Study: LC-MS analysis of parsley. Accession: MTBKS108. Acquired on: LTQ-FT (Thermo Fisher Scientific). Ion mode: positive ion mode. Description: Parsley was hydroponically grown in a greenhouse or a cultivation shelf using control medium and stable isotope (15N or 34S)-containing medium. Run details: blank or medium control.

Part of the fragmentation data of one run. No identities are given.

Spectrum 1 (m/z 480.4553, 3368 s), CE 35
155.1388 6; 181.0842 6; 184.9081 8; 196.9608 6; 237.0818 14; 264.2546 7; 267.2094 15; 273.2089 9; 282.1907 12; 292.0063 10;
321.1364 5; 336.0541 43; 339.1674 6; 367.1106 11; 368.1709 20; 375.2291 15; 377.2717 11; 392.1694 8; 393.3769 6; 403.2626 6;
405.9398 14; 407.2951 8; 411.1325 5; 420.0732 17; 423.3366 15; 424.3452 7; 425.2063 12; 429.0164 7; 435.2424 17; 438.6899 12;
442.2452 8; 445.3488 11; 452.0432 6; 460.3302 6; 463.4025 100; 471.8392 11

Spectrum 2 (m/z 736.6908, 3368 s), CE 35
467.7017 12; 517.0077 15; 599.4775 100; 632.0828 38; 665.0031 11; 709.7006 36; 711.4025 24; 718.1612 88; 719.7730 32

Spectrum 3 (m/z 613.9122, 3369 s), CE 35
210.1652 16; 232.9790 14; 237.0683 40; 260.1918 12; 282.9095 34; 295.2073 8; 299.0340 16; 313.3126 17; 314.2580 12; 353.3020 17;
380.3463 12; 402.0832 39; 405.1160 30; 427.2997 15; 439.0071 14; 479.2238 32; 482.4452 11; 483.1747 26; 495.3535 15; 525.4067 13;
526.2954 20; 551.0937 10; 573.0082 10; 578.4492 33; 595.3203 100

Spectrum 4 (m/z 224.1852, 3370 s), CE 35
182.8526 60; 200.8276 5; 206.9854 100; 208.0232 16

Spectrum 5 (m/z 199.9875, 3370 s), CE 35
110.8553 3; 158.9783 100; 182.2043 3

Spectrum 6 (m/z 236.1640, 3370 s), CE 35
150.9777 9; 166.0921 100; 221.1503 4

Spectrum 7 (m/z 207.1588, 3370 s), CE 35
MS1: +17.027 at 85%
88.9729 21; 100.9689 2; 106.9721 3; 133.0359 52; 145.0298 29; 151.0142 100; 162.8840 2; 165.1202 2; 189.1795 11

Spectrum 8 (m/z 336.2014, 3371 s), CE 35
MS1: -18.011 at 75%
101.0524 10; 109.1095 7; 113.0364 5; 114.9700 5; 121.1561 4; 122.9445 31; 131.1191 3; 138.9721 8; 155.1028 7; 163.0149 3;
169.0912 7; 172.0034 4; 172.7972 7; 175.1695 5; 194.0701 5; 196.8724 8; 205.1206 4; 208.9370 9; 222.9477 4; 238.1852 5;
242.7535 3; 249.0308 6; 276.3373 6; 284.2411 5; 286.1285 3; 287.2422 8; 290.2010 5; 291.1809 11; 292.0289 5; 294.8060 16;
300.3754 9; 301.1514 3; 311.9221 7; 318.1275 100; 318.8275 29; 332.3929 8

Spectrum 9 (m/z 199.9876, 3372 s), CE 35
83.0554 3; 95.0214 2; 98.0654 2; 158.9245 100; 181.1117 3; 182.0231 4

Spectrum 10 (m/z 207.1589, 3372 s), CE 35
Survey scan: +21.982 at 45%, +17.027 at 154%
88.9176 17; 106.9572 3; 132.9276 45; 145.0354 34; 151.0034 100; 165.1363 3; 189.1263 6

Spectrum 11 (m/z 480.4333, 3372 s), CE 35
221.0246 36; 232.8671 12; 241.1618 23; 251.9663 13; 260.9525 29; 270.7332 23; 275.9030 17; 309.1696 23; 316.2219 21; 352.0292 22;
358.8356 24; 375.2293 26; 377.0090 38; 378.6981 36; 381.4413 44; 394.3878 26; 417.4517 9; 418.8648 21; 420.2787 25; 421.2033 13;
423.2679 60; 435.3641 16; 439.0981 26; 440.2080 12; 445.1896 56; 452.2910 21; 461.6774 78; 463.5045 100; 465.1051 47

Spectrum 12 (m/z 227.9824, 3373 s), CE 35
135.0777 4; 150.1943 2; 169.0430 10; 169.9625 3; 175.1510 4; 186.8184 100; 191.0474 6; 193.1689 11; 206.8088 6; 209.1444 6;
210.0890 18; 210.9234 2

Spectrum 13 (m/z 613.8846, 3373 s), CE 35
242.1252 42; 351.1415 22; 358.2880 43; 393.2368 23; 413.2248 19; 439.0708 57; 451.3561 64; 454.1926 17; 483.2024 20; 525.3283 73;
535.6155 100; 553.5858 31; 555.3836 31; 577.4409 30; 594.0474 18; 595.5119 81; 597.1660 21

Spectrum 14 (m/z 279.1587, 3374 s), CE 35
95.1016 4; 107.1306 2; 119.0939 2; 122.9839 3; 148.9621 20; 153.1112 3; 162.9906 4; 167.1109 7; 173.2168 3; 177.0994 2;
177.8127 2; 179.0638 2; 191.2009 3; 193.0223 7; 200.9446 6; 203.1916 4; 204.8401 100; 206.9253 3; 219.0080 6; 221.1854 14;
233.0523 6; 235.0671 15; 237.7333 8; 243.1521 5; 247.1250 2; 247.9977 2; 261.1170 27; 263.0491 4

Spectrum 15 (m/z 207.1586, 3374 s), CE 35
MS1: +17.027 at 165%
89.0073 23; 100.9030 2; 133.0343 52; 145.1030 32; 151.0881 100; 189.0696 9

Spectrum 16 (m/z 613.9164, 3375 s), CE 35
225.9897 28; 229.0137 26; 252.9873 24; 256.0901 28; 307.2671 14; 325.2884 63; 326.1656 40; 341.9489 46; 410.2156 36; 413.4510 60;
421.3153 20; 478.7136 14; 482.8749 37; 511.3404 28; 513.1081 36; 539.3970 30; 550.8338 48; 552.7272 31; 555.3287 41; 571.2833 100;
595.6367 69; 596.4974 66; 597.1188 46

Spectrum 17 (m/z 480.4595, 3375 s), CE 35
155.0977 20; 174.0569 22; 176.9975 8; 179.1334 21; 228.7772 34; 248.7233 20; 263.0457 14; 275.3102 16; 293.0271 10; 315.2748 16;
320.3914 14; 337.2932 15; 341.7259 11; 357.2590 9; 360.8725 13; 368.1684 12; 376.9158 10; 379.3956 10; 383.0317 14; 387.1691 17;
392.3277 9; 393.3067 15; 396.7527 10; 398.1992 40; 419.4293 13; 420.3957 9; 422.2255 9; 423.3410 10; 434.2243 15; 437.2315 20;
439.0478 46; 444.5187 49; 445.2890 34; 462.2419 100; 463.2236 43; 469.6714 14

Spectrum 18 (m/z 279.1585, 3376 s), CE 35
121.1515 4; 138.0566 3; 145.0443 3; 146.9942 3; 149.0061 15; 173.0337 3; 176.9547 2; 191.1819 6; 201.2005 3; 204.8536 100;
219.1984 4; 221.0942 12; 232.9726 7; 235.0927 7; 238.1148 4; 243.1116 7; 261.0853 34; 262.9834 7; 264.9780 3

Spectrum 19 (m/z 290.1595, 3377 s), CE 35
168.9906 6; 227.1819 7; 232.2262 3; 235.2706 4; 241.2730 3; 244.1586 5; 248.1864 3; 248.8129 4; 255.0696 50; 259.0902 2;
271.1066 2; 272.2477 100; 273.0905 33

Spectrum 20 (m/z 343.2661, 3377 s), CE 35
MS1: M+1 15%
247.1433 2; 307.3431 5; 325.2419 100

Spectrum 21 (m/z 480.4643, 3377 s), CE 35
158.9477 9; 181.0924 14; 233.2488 11; 283.1905 8; 284.9407 6; 293.2570 15; 306.3339 7; 308.2236 14; 311.3007 11; 334.2763 10;
341.2824 9; 353.3123 8; 379.0941 5; 385.1308 6; 391.0515 9; 393.4122 24; 402.8775 19; 406.2597 6; 417.0230 24; 420.4231 2;
421.2283 15; 423.2828 11; 423.8938 7; 430.8171 14; 431.7628 19; 435.2204 6; 436.9015 5; 438.8660 21; 456.5097 9; 462.3003 100;
463.2104 39

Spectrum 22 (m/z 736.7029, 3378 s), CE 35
410.1536 35; 438.5096 58; 481.9905 44; 537.3475 39; 649.6641 51; 675.0817 87; 675.8174 63; 677.8922 20; 689.8704 24; 718.9133 42;
725.4400 100

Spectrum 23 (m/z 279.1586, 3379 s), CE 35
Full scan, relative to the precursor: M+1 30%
94.9150 4; 135.1038 2; 148.9561 32; 193.1206 5; 204.8660 100; 219.1742 6; 220.0064 3; 221.0893 15; 233.0418 3; 235.1153 11;
243.1640 8; 250.9500 2; 261.1275 34

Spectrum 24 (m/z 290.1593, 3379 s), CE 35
97.0581 4; 121.1600 4; 123.0895 5; 133.0479 3; 151.9926 6; 165.0180 4; 169.1800 4; 177.0892 3; 181.1913 4; 199.1407 2;
209.2259 4; 217.9147 2; 226.9196 18; 244.9317 3; 249.1666 7; 254.9594 100; 259.1329 9; 259.7408 5; 272.1050 92; 273.0243 80

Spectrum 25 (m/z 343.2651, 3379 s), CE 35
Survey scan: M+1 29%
255.1516 3; 307.3606 4; 325.1808 100

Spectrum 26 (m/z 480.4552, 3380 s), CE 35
165.0889 14; 171.0404 8; 175.1065 8; 202.8691 5; 206.7831 5; 236.9907 13; 277.2326 20; 281.2057 14; 287.1631 8; 290.0842 8;
311.1030 6; 323.2147 8; 351.3046 8; 357.0805 5; 360.9555 5; 375.2892 8; 377.1076 11; 393.6909 8; 396.3036 5; 399.1431 12;
409.2766 15; 410.1798 5; 412.8307 10; 420.4125 17; 421.4077 14; 434.3753 20; 436.7737 21; 437.5198 28; 439.2038 18; 444.6833 25;
453.0594 5; 462.3307 100; 463.2811 34; 470.9384 23; 471.9522 20; 477.8521 12

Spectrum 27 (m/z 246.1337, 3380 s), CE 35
169.0039 3; 205.0406 10; 211.1001 4; 213.9522 2; 228.9313 100

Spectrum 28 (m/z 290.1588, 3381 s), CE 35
85.9603 3; 160.0744 3; 167.1964 2; 168.9838 8; 185.0081 4; 226.9411 30; 231.0764 6; 249.0081 5; 255.0193 68; 267.1388 4;
272.0701 100; 272.9866 62

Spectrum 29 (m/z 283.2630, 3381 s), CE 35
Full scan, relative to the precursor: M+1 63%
80.9140 4; 93.0047 3; 94.9688 20; 96.9766 7; 106.9895 4; 109.0360 12; 121.0136 11; 123.0818 12; 135.0724 13; 137.0179 3;
149.0570 10; 150.9450 4; 153.0901 7; 154.8901 4; 163.1017 6; 165.1257 4; 169.1447 3; 171.1387 4; 173.2121 2; 177.1293 6;
181.0140 2; 183.0119 5; 184.9079 5; 186.8073 2; 209.1082 5; 213.2638 6; 223.0087 2; 227.0043 3; 237.2743 8; 239.0803 7;
241.0413 7; 242.0362 4; 247.2571 47; 253.3069 3; 265.1694 100; 267.1846 10

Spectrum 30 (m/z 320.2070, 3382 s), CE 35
94.9545 4; 96.9296 11; 98.9102 13; 100.9725 5; 108.8913 5; 123.0110 13; 124.8865 3; 126.8426 5; 139.0474 3; 140.9815 10;
157.0706 11; 167.1463 5; 168.9510 10; 194.9434 9; 201.0771 3; 223.9581 4; 226.9537 25; 234.8970 5; 243.1520 13; 244.9882 3;
249.1714 3; 259.9007 2; 267.0783 3; 268.9966 2; 271.1791 8; 274.0860 5; 275.2280 20; 275.9133 3; 278.7719 25; 282.1816 5;
284.7251 69; 289.1250 4; 292.3445 3; 302.3428 100; 303.1149 68; 311.6931 6

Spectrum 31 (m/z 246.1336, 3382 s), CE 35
169.0883 4; 205.0586 16; 213.9256 2; 229.1395 100; 230.2457 4

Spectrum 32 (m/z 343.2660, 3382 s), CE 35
307.2266 3; 325.2726 100

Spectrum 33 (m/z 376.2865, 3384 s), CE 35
137.0754 12; 138.9164 3; 155.1369 6; 159.9920 10; 169.0408 6; 173.1336 5; 181.1490 4; 201.0222 5; 205.2234 5; 208.7548 8;
211.0984 4; 214.8690 5; 221.0179 3; 250.0474 13; 251.1875 4; 269.1444 10; 287.1559 3; 288.3389 3; 298.9866 3; 300.2218 4;
300.8347 12; 313.1944 14; 315.0353 4; 317.2348 16; 327.0541 17; 331.1874 5; 332.2158 3; 334.3415 3; 334.9443 31; 341.1842 68;
345.0872 30; 349.0032 3; 352.8987 6; 357.2821 12; 358.2305 58; 359.0935 100

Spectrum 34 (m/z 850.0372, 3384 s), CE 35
708.0518 39; 713.2739 45; 848.3303 100

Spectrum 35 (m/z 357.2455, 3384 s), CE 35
137.0732 4; 141.0493 2; 209.0803 4; 225.0775 2; 245.1271 5; 246.9091 2; 282.9872 8; 303.6843 3; 311.3836 4; 316.0654 8;
321.1675 8; 333.7747 4; 338.1274 2; 339.1825 100; 340.1497 3

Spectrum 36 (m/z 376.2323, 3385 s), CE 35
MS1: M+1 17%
123.0699 17; 126.9667 6; 152.9883 13; 153.9389 7; 164.9116 8; 193.0815 5; 195.1486 9; 218.2700 24; 227.1554 14; 231.0418 19;
232.8591 9; 247.9887 6; 252.8911 15; 259.1423 8; 267.1435 17; 273.2491 5; 292.9274 6; 294.8554 11; 300.8482 17; 301.9291 6;
308.9654 6; 312.9340 50; 317.1638 5; 317.7809 8; 319.0453 6; 326.7888 13; 330.1859 10; 332.0908 5; 334.8351 26; 336.0720 10;
339.9105 16; 341.1861 70; 344.9452 13; 358.3040 100; 358.9886 88; 367.1653 6

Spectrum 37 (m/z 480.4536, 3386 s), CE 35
139.0268 8; 163.8925 9; 165.0295 11; 195.1208 15; 262.8297 10; 281.2703 22; 305.0889 10; 315.0148 12; 346.1959 28; 349.3072 13;
376.0466 10; 379.3886 12; 382.1104 6; 385.2712 37; 389.7987 16; 410.6737 25; 421.1671 24; 422.3871 7; 423.2811 7; 434.0327 14;
435.2310 41; 436.1293 16; 438.6526 13; 444.3871 16; 449.6910 18; 457.7649 26; 462.2545 81; 463.4059 100; 465.9133 34; 471.8222 34

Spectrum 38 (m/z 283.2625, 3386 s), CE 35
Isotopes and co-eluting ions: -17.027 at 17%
92.9648 5; 95.0176 19; 106.9293 6; 109.0747 11; 121.1468 6; 123.0294 11; 125.0490 3; 128.8506 3; 133.0760 2; 135.0569 18;
137.1317 8; 149.1009 14; 151.1478 6; 163.1410 8; 165.1998 5; 166.9928 3; 177.1237 13; 183.0293 3; 185.2030 4; 193.0807 2;
209.0937 5; 213.0082 4; 221.1859 2; 225.0821 5; 229.2844 3; 236.9106 5; 239.0497 7; 241.3021 4; 247.2650 49; 265.1507 100;
266.0232 4; 266.9262 4

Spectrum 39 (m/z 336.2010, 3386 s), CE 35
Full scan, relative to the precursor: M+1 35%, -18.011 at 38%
97.0707 7; 98.9889 8; 113.0519 9; 114.9995 4; 123.1469 28; 141.0850 6; 146.9886 5; 168.9650 12; 172.2024 12; 185.1383 6;
201.8069 7; 211.0673 4; 222.8140 5; 231.0539 5; 237.2236 5; 238.8734 7; 240.9771 5; 243.1474 11; 249.0432 19; 250.1165 5;
251.1235 14; 257.9590 10; 259.0986 6; 260.9946 9; 276.3033 17; 277.2385 5; 287.1985 14; 290.1339 13; 292.2943 11; 295.0019 20;
300.2881 25; 301.0372 26; 307.0880 7; 318.2751 100; 318.9147 53; 320.9221 11

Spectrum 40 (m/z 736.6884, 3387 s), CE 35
237.8944 34; 495.3516 21; 602.1357 61; 605.3755 24; 608.2433 46; 676.3849 100
